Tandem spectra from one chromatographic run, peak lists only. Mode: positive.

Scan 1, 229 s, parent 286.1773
strong (>30%): 159.066 175.062 184.074 286.178
medium (5-30%): 146.062 160.074 172.075 183.064 185.078 186.065 198.089 199.096 202.085 212.108

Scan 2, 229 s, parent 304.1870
strong (>30%): 158.055 175.060 286.178
medium (5-30%): 130.997 146.063 159.057 177.066 178.060 184.082 198.094 202.104 287.180 302.168 304.184

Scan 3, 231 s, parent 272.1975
strong (>30%): 159.068 184.074 270.186 272.200
medium (5-30%): 172.074 175.062 185.083 186.085
weak (<5%): 130.067 158.063 160.070 173.079 188.071 198.088

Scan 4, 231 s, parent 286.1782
strong (>30%): 159.068 175.064 184.076 198.091 286.179
medium (5-30%): 158.062 162.054 172.077 174.054 176.063 188.068 199.096 200.072 270.186

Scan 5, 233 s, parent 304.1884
strong (>30%): 286.181
medium (5-30%): 158.061 159.064 160.072 162.055 176.069 184.074 198.093 287.183 304.192
weak (<5%): 172.077 175.060

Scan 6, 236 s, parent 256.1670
strong (>30%): 159.066
medium (5-30%): 106.063 116.077 158.055 162.055 172.076 175.059 182.054 186.087 188.061 252.929
weak (<5%): 114.066 183.071 197.076

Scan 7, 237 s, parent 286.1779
strong (>30%): 159.069 175.063 198.090 286.180
medium (5-30%): 158.060 160.073 162.054 172.074 176.069 184.076 185.082 186.067 188.071 199.094

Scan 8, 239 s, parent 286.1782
strong (>30%): 159.067 162.055 175.061 184.075 198.092 286.181
medium (5-30%): 158.058 172.077 174.054 185.081 186.080 188.068 199.097 212.110

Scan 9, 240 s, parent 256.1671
strong (>30%): 159.072 175.062 186.054 256.168
medium (5-30%): 146.060 147.058 158.060 172.077 173.086 176.062 184.071 185.085 200.075 201.075

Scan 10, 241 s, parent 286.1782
strong (>30%): 159.067 198.091 286.181
medium (5-30%): 146.058 158.059 160.073 162.054 172.077 175.063 183.068 184.076 185.083 186.066 188.068

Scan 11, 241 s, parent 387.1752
strong (>30%): 105.069
medium (5-30%): 79.056 83.047 91.052 99.042 106.070 121.060 134.952 197.067 201.078 263.106 295.180 336.143 347.052

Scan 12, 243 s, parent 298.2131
strong (>30%): 159.065 296.200 298.213
medium (5-30%): 132.035 172.075 173.077 176.143 184.070 185.063 198.097 201.114 209.009 213.121 263.106

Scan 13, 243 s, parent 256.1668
strong (>30%): 159.064 172.076 175.062 186.055
medium (5-30%): 135.048 146.061 147.070 184.072 188.074 196.075 198.089 200.076 202.086 256.170

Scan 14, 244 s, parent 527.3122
strong (>30%): 270.184
medium (5-30%): 186.102 208.098 211.125 250.173 256.170 258.170 261.162 271.191 272.194 355.053 380.152 381.257 423.331

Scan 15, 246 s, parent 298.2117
strong (>30%): 159.066 172.076 298.214
medium (5-30%): 68.001 158.055 160.071 162.055 165.899 173.079 186.088 187.085 197.085 215.135 296.206

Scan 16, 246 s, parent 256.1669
strong (>30%): 159.067 172.074 175.062 184.075 186.054
medium (5-30%): 130.065 146.058 158.063 173.080 176.074 185.080 187.066 188.070 198.089

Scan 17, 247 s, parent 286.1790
strong (>30%): 159.068 184.076 198.091 286.179
medium (5-30%): 146.060 158.060 162.056 172.076 175.061 183.064 185.079 186.077 199.094 212.107

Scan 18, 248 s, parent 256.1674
strong (>30%): 147.066 159.065 175.062 184.075 185.083 186.057 188.065 256.170
medium (5-30%): 132.039 146.062 168.082 172.074 174.076 200.084

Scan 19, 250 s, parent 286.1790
strong (>30%): 159.067 184.074 198.089 286.180
medium (5-30%): 158.060 162.054 172.074 175.062 176.069 183.065 185.083 186.085 212.108 226.122

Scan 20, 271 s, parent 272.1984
strong (>30%): 159.068 272.201
medium (5-30%): 172.076 184.075 185.082 270.187
weak (<5%): 160.071 168.081 173.083 175.062 186.078 198.087 199.097

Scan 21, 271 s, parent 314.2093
strong (>30%): 159.068 172.075 184.075 314.212
medium (5-30%): 158.060 160.072 162.055 173.078 175.062 176.068 188.070 198.093 210.092 296.200

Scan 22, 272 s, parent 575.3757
strong (>30%): 288.196 289.199
medium (5-30%): 98.978 120.080 252.981 268.197 284.195 286.177 290.206 297.199 308.771 314.221 360.661 433.119

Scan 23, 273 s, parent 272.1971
strong (>30%): 159.067 172.076 184.076 270.184
medium (5-30%): 146.059 147.065 160.070 168.078 173.082 175.060 185.082 200.070
weak (<5%): 198.085

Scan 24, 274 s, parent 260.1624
strong (>30%): 175.062 260.164
medium (5-30%): 146.063 147.065 176.064 186.055 188.071
weak (<5%): 104.051 131.068 159.072 171.071 174.056 187.059 258.147

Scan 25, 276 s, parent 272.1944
strong (>30%): 159.068 270.185 272.198
medium (5-30%): 172.076 175.061 184.076 185.082 186.061
weak (<5%): 146.063 158.061 168.079 173.082 188.069 200.073

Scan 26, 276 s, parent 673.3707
strong (>30%): 211.131 315.102 381.265 503.238 527.321 528.326
medium (5-30%): 192.026 205.038 343.097 349.181 382.237 547.203 555.344 671.384

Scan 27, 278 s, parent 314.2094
strong (>30%): 159.068 314.212
medium (5-30%): 158.059 160.074 162.057 172.076 173.080 175.061 184.074 185.081 186.085 188.069 198.092 296.197

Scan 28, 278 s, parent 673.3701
strong (>30%): 315.110 381.261 673.375
medium (5-30%): 85.033 217.075 263.048 287.131 332.124 333.112 357.190 503.238 527.315 528.315 560.358

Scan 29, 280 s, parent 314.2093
strong (>30%): 159.068 172.076 175.061 184.075 314.212
medium (5-30%): 158.060 160.072 162.054 176.070 185.081 186.089 188.071 196.078 198.089

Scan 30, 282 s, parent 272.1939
strong (>30%): 159.069 172.076 175.063 184.077 186.085 188.072 270.189
medium (5-30%): 168.078 185.081 198.089 199.104 200.085 201.111 239.045

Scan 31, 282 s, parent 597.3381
strong (>30%): 314.213
medium (5-30%): 185.077 245.025 284.195 288.190 297.199 298.210 315.206 543.279
weak (<5%): 186.041 263.034 286.207 295.123 310.173

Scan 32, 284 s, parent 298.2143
strong (>30%): 159.068 172.076 296.201 298.217
medium (5-30%): 160.069 173.079 175.063 183.069 184.077 185.082 186.087 196.077 198.092 210.089

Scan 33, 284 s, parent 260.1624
strong (>30%): 175.062 260.164
medium (5-30%): 146.062 147.061 186.051 188.070
weak (<5%): 119.076 130.058 143.983 159.064 176.069 187.059 189.085 258.144

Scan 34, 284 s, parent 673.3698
strong (>30%): 315.106 381.258 673.374
medium (5-30%): 71.046 85.024 211.051 211.134 212.126 316.106 333.109 503.239 504.241 505.242 527.316

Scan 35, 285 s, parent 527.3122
strong (>30%): 211.129 357.188 381.254 527.316
medium (5-30%): 153.126 169.042 187.049 201.006 238.169 288.191 358.194 369.171 382.270 415.226

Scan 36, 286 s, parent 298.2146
strong (>30%): 159.066 172.075 298.217
medium (5-30%): 173.082 184.073 185.083 296.204
weak (<5%): 146.063 160.069 175.064 186.086 198.090 210.093 211.097

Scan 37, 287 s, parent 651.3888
strong (>30%): 153.127 171.137
medium (5-30%): 111.039 111.111 135.117 147.064 153.053 154.132 172.145 189.147 239.092 240.095 257.103 275.118

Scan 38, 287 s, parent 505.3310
strong (>30%): 153.126 171.138
medium (5-30%): 107.083 135.115 136.124 154.139 172.139 189.142
weak (<5%): 111.118 251.765

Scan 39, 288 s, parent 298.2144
strong (>30%): 159.068 172.075 184.075 298.217
medium (5-30%): 160.073 185.083 186.090 296.201
weak (<5%): 168.083 173.081 175.063 198.092 211.095 212.106

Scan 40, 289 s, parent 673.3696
strong (>30%): 315.102 381.258 503.244
medium (5-30%): 178.043 185.008 211.129 245.111 295.145 316.098 317.130 382.264 391.209 392.147 527.320

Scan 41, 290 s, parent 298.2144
strong (>30%): 159.068 298.218
medium (5-30%): 172.075 184.076 185.083 296.202
weak (<5%): 160.071 168.080 173.081 186.087 198.089 199.097 210.091 211.093

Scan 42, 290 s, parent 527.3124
strong (>30%): 211.129 357.191 381.264
medium (5-30%): 169.042 187.038 203.090 229.151 260.168 286.172 287.121 329.156 358.195 382.269 405.165

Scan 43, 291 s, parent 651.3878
strong (>30%): 135.115 153.126 171.136
medium (5-30%): 83.049 97.060 111.119 136.117 154.129 171.068 172.142 173.145 183.062 201.071 239.092

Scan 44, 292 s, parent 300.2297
strong (>30%): 159.068 298.217 300.234
medium (5-30%): 160.072 172.076 184.075 185.082 186.088
weak (<5%): 173.082 198.091

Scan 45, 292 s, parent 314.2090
strong (>30%): 159.067 175.064 314.211
medium (5-30%): 146.061 158.060 162.054 172.076 174.054 176.067 184.074 188.073 198.092 199.094 312.227

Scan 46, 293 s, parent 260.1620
strong (>30%): 175.063
medium (5-30%): 131.056 133.055 134.841 146.058 147.065 148.081 177.075 186.054 187.068 188.070 189.076 216.925 258.147

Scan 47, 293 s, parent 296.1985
strong (>30%): 159.067 172.075 184.077 185.083
medium (5-30%): 168.080 186.091 198.092 214.118 296.200
weak (<5%): 160.075

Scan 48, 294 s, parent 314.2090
strong (>30%): 159.067 314.212
medium (5-30%): 146.060 158.060 160.073 172.078 174.055 175.063 176.068 184.076 186.087 188.072 198.092 312.225

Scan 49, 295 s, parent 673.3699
strong (>30%): 315.106 381.262 673.378
medium (5-30%): 85.024 169.045 313.132 316.111 333.116 357.194 382.263 409.174 503.254 527.313 537.221

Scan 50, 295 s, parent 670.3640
strong (>30%): 171.068 211.129 315.103 381.263 503.247
medium (5-30%): 85.026 129.057 221.030 245.034 305.124 333.120 391.161 527.320 537.220

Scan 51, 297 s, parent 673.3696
strong (>30%): 315.105 381.257 673.377
medium (5-30%): 211.131 219.014 229.147 286.178 313.132 316.114 333.125 382.263 475.224 503.247 527.318

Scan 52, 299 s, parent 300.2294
strong (>30%): 298.217 300.232
medium (5-30%): 159.067 172.075 184.075 185.082 186.090
weak (<5%): 160.076 168.079 173.081 198.089

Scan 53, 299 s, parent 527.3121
strong (>30%): 211.131 357.190 381.256
medium (5-30%): 169.051 187.051 221.028 245.131 269.104 300.228 329.156 331.140 358.180 382.268 409.162

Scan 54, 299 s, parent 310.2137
strong (>30%): 159.069 160.073 172.076 175.063 184.075 185.075 186.085 188.071 197.085 199.051 227.096 310.218
medium (5-30%): 174.062 196.071

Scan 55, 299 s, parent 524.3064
strong (>30%): 171.139 211.129 357.186 381.261 409.167
medium (5-30%): 182.996 185.016 195.041 227.091 245.099 270.110 299.136 305.130 331.145

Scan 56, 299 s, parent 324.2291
strong (>30%): 172.076 184.075 198.088 324.232
medium (5-30%): 146.025 158.064 159.066 160.071 168.076 173.083 185.083 186.091 190.029 199.100

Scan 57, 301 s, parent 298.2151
strong (>30%): 159.068 184.076 298.218
medium (5-30%): 168.081 172.076 185.082 186.089
weak (<5%): 160.073 173.081 198.089

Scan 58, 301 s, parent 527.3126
strong (>30%): 211.132 357.184 381.260 527.318
medium (5-30%): 85.024 147.059 182.995 187.058 242.156 245.111 300.237 305.120 358.188 382.263

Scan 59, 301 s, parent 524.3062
strong (>30%): 187.057 211.130 245.035 245.107 357.190 381.264
medium (5-30%): 153.126 159.003 227.093 300.236 329.133 354.177 409.174 433.242

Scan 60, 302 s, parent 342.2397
strong (>30%): 159.068 342.244
medium (5-30%): 158.058 162.053 172.079 184.073 198.090 200.106 225.119 238.129 240.235 244.137 324.233 340.224

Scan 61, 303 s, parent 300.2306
strong (>30%): 300.233
medium (5-30%): 159.067 172.075 184.074 298.217
weak (<5%): 146.057 160.070 173.082 185.082 186.089

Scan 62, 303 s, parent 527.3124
strong (>30%): 211.130 357.187 381.260 527.319
medium (5-30%): 187.054 203.093 212.135 245.104 305.121 329.152 358.195 359.197 382.264 409.172

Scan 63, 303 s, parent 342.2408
strong (>30%): 159.063 172.075 340.225 342.243
medium (5-30%): 158.062 160.078 162.054 183.065 184.074 186.087 196.076 198.090 200.106 324.233

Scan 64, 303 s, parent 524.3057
strong (>30%): 211.126 287.120 305.129 357.186 381.257 433.251
medium (5-30%): 153.129 158.998 171.134 203.099 209.080 281.130 373.217 391.152

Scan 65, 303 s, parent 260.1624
strong (>30%): 175.063 260.163
medium (5-30%): 146.057 149.075 176.064 186.056 188.070 258.143
weak (<5%): 117.061 147.082 148.081 160.081 189.070 200.103

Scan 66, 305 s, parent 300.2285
strong (>30%): 298.215 300.231
medium (5-30%): 159.066 172.074 173.079 184.074 185.081 186.081
weak (<5%): 158.184 168.080 174.085 199.080 212.070 214.118

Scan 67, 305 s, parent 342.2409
strong (>30%): 159.068 340.225 342.243
medium (5-30%): 158.057 162.051 172.075 184.072 196.073 198.089 199.100 200.104 210.092 214.085 324.232

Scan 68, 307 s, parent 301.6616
strong (>30%): 159.068 160.067 172.078 175.066 299.225
medium (5-30%): 147.074 162.047 162.998 173.082 174.085 176.059 185.077 188.064 298.222

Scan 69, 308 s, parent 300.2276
strong (>30%): 159.070 298.220 300.232
medium (5-30%): 146.079 168.083 172.075 173.080 176.067 184.077 185.082 186.088 189.079 199.068 297.980

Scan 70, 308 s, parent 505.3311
strong (>30%): 153.127 171.138
medium (5-30%): 135.115 172.143
weak (<5%): 83.084 93.068 111.118 136.118 154.131

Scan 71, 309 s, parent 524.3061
strong (>30%): 153.128 211.128 357.185 381.265
medium (5-30%): 131.005 135.115 203.026 245.112 263.117 329.120 391.170 409.176 415.237 433.240

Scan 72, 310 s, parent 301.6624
strong (>30%): 104.045 112.960 147.061 172.069 174.052 175.066 184.073 186.051 188.064 202.053 230.113 245.106 286.184 299.209

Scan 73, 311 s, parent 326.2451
strong (>30%): 172.075 324.233 326.249
medium (5-30%): 159.067 160.074 173.081 184.075 185.083 198.092
weak (<5%): 183.066 186.092 199.097 200.106 210.094

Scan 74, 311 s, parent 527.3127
strong (>30%): 211.131 357.190 381.264 527.316
medium (5-30%): 169.049 212.128 229.147 358.197 382.268 415.247 484.250
weak (<5%): 286.153 318.091 423.253

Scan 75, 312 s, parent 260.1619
strong (>30%): 175.063 260.165
medium (5-30%): 147.067 176.061 188.063
weak (<5%): 105.042 146.071 177.075 187.094 189.077 198.107 233.071 245.104 258.153

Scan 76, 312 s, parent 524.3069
strong (>30%): 153.133 211.129 357.190 381.261
medium (5-30%): 185.008 212.136 227.094 245.098 263.117 281.163 305.129 313.132 317.128 451.226

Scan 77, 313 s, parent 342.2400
strong (>30%): 159.067 342.243
medium (5-30%): 158.062 160.071 162.054 172.075 175.059 186.090 200.111 244.134 268.166 324.232
weak (<5%): 212.108 228.140

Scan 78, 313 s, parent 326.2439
strong (>30%): 324.232 326.246
medium (5-30%): 158.058 159.067 160.075 168.075 172.074 173.075 184.075 185.083 190.029 198.090
weak (<5%): 152.064 199.104

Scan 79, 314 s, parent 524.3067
strong (>30%): 211.130 357.190 381.259
medium (5-30%): 153.124 171.138 191.021 203.017 221.107 245.035 263.036 287.108 391.183 411.172 415.240

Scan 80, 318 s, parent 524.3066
strong (>30%): 211.129 221.105 245.106 263.045 287.118 331.139 357.188 381.259
medium (5-30%): 153.124 203.021 305.127 391.164 409.165 415.232

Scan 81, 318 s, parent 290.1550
strong (>30%): 288.195
medium (5-30%): 146.056 158.995 159.067 175.062 176.062 188.070 189.080 209.083 245.108 263.118
weak (<5%): 227.093

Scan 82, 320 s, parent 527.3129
strong (>30%): 211.130 357.190 381.260 382.264 527.319
medium (5-30%): 136.117 169.041 187.056 281.132 314.092 358.196 359.188 391.168 510.328

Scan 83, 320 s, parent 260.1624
strong (>30%): 175.063 260.163
medium (5-30%): 146.059 147.069 176.068 186.054 188.074 189.070
weak (<5%): 143.128 162.056 171.973 183.078 187.060 190.071

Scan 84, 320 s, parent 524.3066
strong (>30%): 154.122 171.143 189.026 207.024 211.128 229.133 281.127 283.086 349.217 357.190 373.151 381.255 409.176
medium (5-30%): 331.153

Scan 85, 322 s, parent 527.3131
strong (>30%): 211.131 357.186 381.261
medium (5-30%): 169.054 182.985 187.058 212.135 260.158 301.091 359.186 382.262 386.404 509.321 510.318

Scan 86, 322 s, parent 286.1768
strong (>30%): 175.061 186.055 286.180
medium (5-30%): 146.062 147.062 159.069 174.052 188.069 202.078
weak (<5%): 144.050 176.070 187.060 200.067 201.072

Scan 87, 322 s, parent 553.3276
strong (>30%): 211.129 357.187 407.271 553.335
medium (5-30%): 187.060 229.166 242.160 286.189 288.181 313.132 358.196 408.281 409.295 551.361

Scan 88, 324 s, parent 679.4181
strong (>30%): 153.127 163.148 171.137 181.157 199.169
medium (5-30%): 135.117 153.057 172.138 182.161 189.148 200.173 239.093 275.113 293.123

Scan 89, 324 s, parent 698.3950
strong (>30%): 85.026 315.102 409.295 503.243 537.226
medium (5-30%): 171.068 171.137 185.014 211.130 239.087 245.032 317.123 373.150 538.233

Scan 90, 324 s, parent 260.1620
strong (>30%): 175.064 260.166
medium (5-30%): 146.058 147.066 176.065 186.055 189.088 258.134
weak (<5%): 154.011 172.073 187.060 188.058 204.070 208.061

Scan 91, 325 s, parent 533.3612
strong (>30%): 135.115 153.127 161.129 163.148 171.138 181.156
medium (5-30%): 111.081 119.081 137.128 154.138 172.139 179.146 180.142 199.168

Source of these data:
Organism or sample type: Pseudomonas aeruginosa
Instrument: microTOF LC
Preparation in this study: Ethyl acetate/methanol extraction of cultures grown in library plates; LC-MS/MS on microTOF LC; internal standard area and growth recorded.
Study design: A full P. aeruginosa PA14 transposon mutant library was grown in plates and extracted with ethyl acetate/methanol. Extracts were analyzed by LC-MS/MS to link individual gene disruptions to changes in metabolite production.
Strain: PA14
Extract: ethyl acetate/methanol
Genotype: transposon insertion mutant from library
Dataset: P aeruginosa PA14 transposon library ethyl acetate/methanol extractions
